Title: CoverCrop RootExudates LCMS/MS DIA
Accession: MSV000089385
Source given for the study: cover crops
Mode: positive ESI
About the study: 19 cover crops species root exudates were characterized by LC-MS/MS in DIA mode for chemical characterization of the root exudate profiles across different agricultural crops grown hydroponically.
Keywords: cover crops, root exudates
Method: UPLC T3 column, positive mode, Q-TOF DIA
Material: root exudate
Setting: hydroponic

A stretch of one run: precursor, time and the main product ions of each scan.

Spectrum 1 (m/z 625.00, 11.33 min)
20-100%: 621.4113 620.9114 620.4104 613.9045 613.4006 592.3931 591.8906 591.3862 569.8766 569.3759 545.4020 501.3762 496.3277 495.3212 487.3601 471.3296 443.3340 399.3069 385.1788 376.3193 369.2979 301.0765 279.0942 270.2801 201.0466 124.0869 100.0763 98.9618

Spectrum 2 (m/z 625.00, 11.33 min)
20-100%: 621.4096 620.9105 620.4097 613.9050 613.4021 592.3909 591.8906 591.3893 569.8770 569.3770 545.4026 501.3770 496.3277 495.3233 487.3621 471.3289 443.3342 399.3081 385.1788 376.3186 369.2984 306.2800 301.0764 279.0946 201.0469 124.0870 100.0764 98.9618

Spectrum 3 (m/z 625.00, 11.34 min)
20-100%: 621.4098 620.9122 620.4102 613.9038 613.4025 592.3904 591.8906 591.3896 569.8784 569.3757 545.4031 501.3756 496.3299 495.3225 487.3600 471.3305 443.3322 413.3245 399.3089 385.1797 376.3181 369.2978 306.2796 279.0936 201.0469 124.0874 100.0760 98.9616

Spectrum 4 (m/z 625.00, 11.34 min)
20-100%: 621.4106 620.9102 620.4106 613.9033 613.4013 591.8907 591.3887 569.8789 569.3760 545.4014 501.3751 471.3294 457.3502 443.3339 413.3224 399.3059 385.1796 376.3186 369.2977 306.2799 279.0938 201.0468 100.0764 98.9616
0-20%: 515.3564 495.3222 487.3579 377.3210

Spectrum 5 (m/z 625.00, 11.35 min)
20-100%: 620.9106 620.4092 613.9037 613.4008 591.8903 591.3879 569.8781 569.3755 545.4016 515.3550 501.3759 471.3289 457.3501 443.3340 413.3231 399.3075 377.3230 376.3189 369.2975 279.0938 201.0467 100.0760 98.9611
0-20%: 621.4101 592.3910 487.3596 385.1793 306.2800

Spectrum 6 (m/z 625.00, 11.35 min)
20-100%: 620.9102 620.4087 613.9029 613.4020 591.8912 591.3879 569.8759 569.3750 545.4015 515.3552 501.3759 457.3495 443.3332 413.3239 377.3226 376.3187 369.2975 279.0941 201.0460
0-20%: 621.4125 592.3919 589.4283 471.3287 399.3070 306.2797 284.2954 100.0762 98.9615

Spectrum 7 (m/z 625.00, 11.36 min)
20-100%: 621.4106 620.9114 620.4092 613.9032 613.4004 591.8902 591.3887 589.4288 569.8782 569.3745 545.4020 515.3547 501.3757 457.3498 443.3339 413.3241 376.3184 369.2980 284.2945 279.0934 201.0464 98.9617
0-20%: 547.3631 487.3605 414.3262 399.3083 306.2796 100.0758

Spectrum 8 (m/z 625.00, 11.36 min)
20-100%: 620.9116 620.4096 613.4018 591.8907 591.3893 589.4269 569.8794 569.3757 545.4022 515.3582 501.3759 457.3498 414.3268 413.3239 376.3185 369.2979 284.2956 279.0947 201.0470
0-20%: 621.4146 613.9042 559.3828 458.3544 443.3347 399.3086 214.2173 100.0762 98.9618

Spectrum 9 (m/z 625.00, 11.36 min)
20-100%: 620.9110 620.4106 613.4013 591.8905 591.3896 589.4290 569.8774 569.3757 545.4021 501.3771 458.3536 457.3504 414.3283 413.3241 376.3188 369.2983 284.2951 279.0940 214.2169 201.0470
0-20%: 621.4138 613.9045 559.3840 547.3633 515.3553 443.3355 133.0877 98.9616

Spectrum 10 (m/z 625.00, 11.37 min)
20-100%: 620.9102 620.4083 591.3881 589.4279 569.8769 569.3751 545.4015 501.3759 458.3526 457.3502 413.3233 369.2972 284.2942 279.0939 214.2165 201.0465
0-20%: 621.4101 613.4008 591.8901 559.3821 547.3621 502.3790 443.3346 414.3262 376.3181 296.2955 133.0869 98.9617

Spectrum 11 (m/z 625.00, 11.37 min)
20-100%: 620.9104 620.4089 591.3878 589.4280 569.3754 545.4020 501.3766 458.3530 457.3497 413.3238 369.2973 279.0949 214.2168
0-20%: 621.4108 613.4019 603.4070 591.8904 569.8771 559.3821 547.3640 502.3798 414.3275 393.3309 296.2956 284.2958 201.0467 133.0856 98.9617

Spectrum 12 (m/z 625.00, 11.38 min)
20-100%: 620.9108 620.4095 591.3890 589.4288 569.3761 545.4017 501.3763 458.3536 457.3497 413.3238 369.2977 279.0951 214.2166 201.0468
0-20%: 613.4002 603.4078 591.8902 569.8776 547.3627 502.3804 443.3352 414.3264 393.3308 296.2949 284.2955 278.1001 256.2638 133.0867

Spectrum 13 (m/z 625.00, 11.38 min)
20-100%: 620.9124 620.4099 591.3885 589.4282 569.3762 545.4026 501.3763 458.3536 457.3498 413.3240 369.2979 279.0951 214.2167
0-20%: 621.4139 603.4091 591.8902 569.8773 547.3635 525.3485 502.3810 443.3340 414.3275 296.2957 278.0999 256.2647 201.0468 133.0863 98.9616

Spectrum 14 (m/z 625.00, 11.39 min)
20-100%: 620.9102 620.4088 589.4274 569.3747 547.3619 545.4012 501.3757 458.3523 457.3495 413.3237 369.2982 279.0946 214.2169
0-20%: 621.4128 603.4092 591.3889 569.8772 547.8629 546.4053 525.3499 502.3799 443.3336 414.3274 296.2950 278.1003 256.2641 201.0468 133.0859

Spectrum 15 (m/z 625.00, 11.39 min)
20-100%: 620.9116 620.4095 589.4282 569.3760 547.3624 545.4023 501.3766 458.3536 457.3497 413.3237 369.2970 279.0953 278.0997 214.2170 201.0470
0-20%: 621.4146 591.8925 591.3890 569.8767 547.8650 525.3492 502.3805 443.3324 414.3272 296.2953 256.2642 133.0861 98.9621

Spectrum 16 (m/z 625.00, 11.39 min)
20-100%: 620.9119 620.4096 589.4291 569.3751 547.3639 545.4019 501.3759 458.3540 457.3501 413.3241 369.2979 279.0954 278.1002 201.0465
0-20%: 621.4123 591.3875 569.8771 547.8639 546.4071 525.8515 525.3487 502.3807 443.3345 414.3266 214.2170 133.0867 100.0761 98.9618

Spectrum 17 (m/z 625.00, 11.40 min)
20-100%: 620.9114 620.4109 589.4280 569.3760 547.3635 545.4025 525.3502 501.3764 458.3535 457.3500 439.2675 413.3242 369.2978 279.0952 278.1002 201.0471
0-20%: 621.4132 591.3894 569.8782 547.8644 546.4059 525.8517 502.3796 443.3345 414.3277 133.0865 100.0766 98.9614

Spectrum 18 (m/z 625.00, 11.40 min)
20-100%: 620.9114 620.4103 589.4297 569.3768 547.3643 545.4029 525.3495 501.3761 458.3541 457.3506 439.2671 413.3239 369.2975 279.0956 278.1008 201.0466
0-20%: 621.4130 591.3878 569.8776 547.8663 525.8522 502.3799 443.3338 414.3267 327.1423 133.0862 100.0760 98.9622

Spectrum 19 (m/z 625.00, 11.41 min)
20-100%: 620.9109 620.4088 589.4282 569.3753 547.8636 547.3625 545.4028 525.3500 501.3763 458.3526 457.3497 439.2668 413.3235 369.2973 327.1418 279.0957 278.0999 201.0469
0-20%: 621.4141 591.3889 569.8764 525.8495 502.3801 443.3338 440.2700 414.3271 133.0865 98.9615

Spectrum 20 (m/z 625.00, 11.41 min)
20-100%: 620.9124 620.4100 547.3639 545.4027 525.3497 501.3761 457.3504 440.2702 439.2666 413.3241 369.2979 327.1422 279.0954 278.0999 201.0467
0-20%: 621.4152 591.3890 589.4285 569.8775 569.3749 547.8651 525.8516 502.3796 458.3531 443.3346 414.3278 100.0763 98.9617

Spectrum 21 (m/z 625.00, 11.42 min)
20-100%: 620.4102 547.3622 545.4012 525.3492 501.3761 457.3497 440.2700 439.2663 413.3236 369.2975 327.1415
0-20%: 621.4130 620.9111 591.3871 589.4277 569.8777 569.3750 547.8645 525.8516 502.3789 458.3535 443.3338 414.3275 279.0955 278.1004 201.0470 133.0867 98.9619

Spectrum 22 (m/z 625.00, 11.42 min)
20-100%: 620.4094 547.3632 525.3495 501.3757 457.3492 440.2705 439.2667 413.3234 327.1413
0-20%: 621.4126 620.9109 589.4269 569.3762 547.8642 545.4022 526.3524 525.8512 502.3785 458.3525 443.3333 414.3268 369.2975 279.0947 278.1000 201.0468 133.0858 100.0763 98.9622

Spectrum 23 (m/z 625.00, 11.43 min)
20-100%: 525.3496 501.3761 457.3495 440.2697 439.2660 413.3233 327.1417
0-20%: 621.4132 620.9106 620.4092 589.4280 569.3746 547.8646 547.3620 545.4023 526.3509 525.8512 502.3796 458.3536 443.3344 414.3275 369.2973 328.1448 279.0937 270.2794 201.0470 133.0874 100.0763

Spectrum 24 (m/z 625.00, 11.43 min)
20-100%: 525.3495 501.3762 457.3498 440.2704 439.2667 413.3234 327.1416
0-20%: 621.4142 620.9115 620.4102 589.4287 569.3748 547.8649 547.3635 545.4018 526.3516 525.8516 502.3789 458.3535 414.3275 369.2978 279.0946 201.0467

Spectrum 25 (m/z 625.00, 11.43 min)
20-100%: 525.3498 457.3495 440.2703 439.2665 413.3229 327.1417
0-20%: 620.9105 620.4096 589.4286 547.8643 547.3631 545.4025 526.3516 525.8510 502.3799 501.3758 458.3537 414.3262 369.2974 279.0946 201.0467

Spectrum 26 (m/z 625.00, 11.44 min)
20-100%: 525.3497 457.3496 440.2703 439.2664 327.1414
0-20%: 620.9113 620.4102 589.4287 547.8657 547.3629 545.4022 526.3501 525.8514 502.3801 501.3753 458.3525 414.3275 413.3237 369.2981 279.0944 201.0464

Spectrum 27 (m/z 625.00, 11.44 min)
20-100%: 525.3493 457.3495 440.2702 439.2664
0-20%: 620.9107 620.4099 589.4283 547.8646 547.3630 545.4022 526.3494 525.8519 501.3755 458.3540 413.3238 369.2980 327.1416 279.0940 201.0463

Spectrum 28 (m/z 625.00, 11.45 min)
20-100%: 525.3495 457.3500 440.2701 439.2668
0-20%: 620.9111 620.4098 589.4288 547.8646 547.3635 545.4019 526.3505 525.8519 501.3752 458.3530 413.3238 369.2979 327.1415 279.0945 201.0471

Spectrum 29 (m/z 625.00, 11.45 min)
20-100%: 525.3500 457.3502 440.2704 439.2669
0-20%: 620.9124 620.4098 589.4287 547.3638 545.4016 526.3491 525.8513 501.3756 458.3535 425.2875 413.3239 327.1416 279.0946 201.0468

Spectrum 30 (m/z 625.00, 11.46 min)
20-100%: 525.3494 457.3491 440.2697 439.2664
0-20%: 620.9105 620.4086 589.4271 547.8657 547.3617 545.4017 526.3497 525.8513 501.3744 458.3528 426.2922 425.2871 413.3237 327.1414 279.0947 201.0462
